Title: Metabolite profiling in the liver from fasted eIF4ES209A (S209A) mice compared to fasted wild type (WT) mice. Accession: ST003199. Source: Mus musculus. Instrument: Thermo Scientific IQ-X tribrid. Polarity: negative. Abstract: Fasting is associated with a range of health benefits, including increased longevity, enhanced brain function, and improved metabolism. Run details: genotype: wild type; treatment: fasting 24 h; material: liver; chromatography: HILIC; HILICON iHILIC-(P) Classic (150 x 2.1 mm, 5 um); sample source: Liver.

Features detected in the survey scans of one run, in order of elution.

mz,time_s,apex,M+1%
640.141,613,2.0e4,-
390.525,613,2.0e4,-
363.711,613,1.7e4,-
91.030,614,4.6e4,-
556.090,614,2.7e4,47
184.955,614,1.5e4,-
506.574,617,2.3e4,42
442.017,619,1.9e5,12
482.961,619,1.5e5,13
621.037,619,7.2e4,21
504.931,619,3.8e4,29
251.962,619,3.0e4,22
201.136,619,2.7e4,-
402.995,619,1.8e4,-
301.531,620,3.2e4,20
219.051,622,3.2e4,-
189.041,622,3.0e4,-
307.151,622,2.0e4,-
296.045,622,1.9e4,-
188.056,622,1.6e4,-
626.051,622,1.4e4,-
175.025,623,1.6e5,6
386.095,623,1.2e5,29
196.895,623,3.8e4,-
423.126,623,2.7e4,-
326.074,623,2.5e4,33
795.178,623,2.2e4,33
157.014,625,3.7e4,-
116.983,625,3.1e4,-
262.057,625,1.9e4,-
382.297,625,1.7e4,25
366.027,625,1.7e4,-
616.111,627,4.4e4,50
187.025,628,1.5e5,9
765.100,628,1.5e5,58
297.065,628,1.3e5,12
125.024,628,1.0e5,6
509.731,628,5.1e4,60
145.014,628,3.7e4,-
382.047,628,3.6e4,-
99.045,628,2.4e4,-
194.946,628,2.0e4,-
409.110,630,3.4e4,16
304.061,631,2.1e5,-
217.035,633,6.9e4,-
91.030,633,4.5e4,-
625.186,633,1.4e4,26
199.025,633,1.4e4,-
93.019,633,1.4e4,-
184.000,634,8.1e4,6
140.010,634,3.2e4,-
386.033,634,2.0e4,-
189.004,634,1.7e4,-
203.056,634,1.4e4,-
103.040,636,1.9e5,-
298.033,636,8.6e4,8
305.068,638,2.0e4,-
162.893,639,2.6e4,-
240.871,639,2.0e4,-
160.893,639,1.7e4,-
159.894,639,1.6e4,-
156.895,639,1.4e4,-
237.871,639,1.4e4,-
118.952,639,1.4e4,-
238.870,639,1.3e4,-
88.004,641,1.9e4,-
90.010,641,1.4e4,-
264.952,642,2.8e4,-
157.051,642,2.5e4,-
241.012,642,2.4e4,-
616.110,642,2.3e4,45
247.046,644,2.7e4,-
422.087,647,2.3e5,14
210.540,647,1.9e4,-
295.049,647,1.5e4,-
283.049,649,7.3e4,10
313.060,649,2.4e4,-
128.072,649,1.9e4,-
638.030,649,1.5e4,-
93.019,649,1.4e4,-
230.530,650,1.2e5,14
462.067,650,8.4e4,15
91.030,650,5.6e4,-
237.099,650,3.0e4,-
442.059,652,1.8e4,-
147.030,653,1.3e5,6
136.892,655,1.5e4,-
129.019,656,1.9e5,5
173.009,656,7.0e4,-
134.895,656,4.7e4,-
579.027,658,1.4e5,19
91.030,658,4.2e4,-
194.960,658,2.1e4,-
114.902,658,2.1e4,-
457.603,660,2.6e4,36
155.035,660,1.7e4,-
916.212,661,5.4e4,42
248.973,663,2.9e4,-
176.936,663,1.4e4,-
189.124,664,2.7e4,-
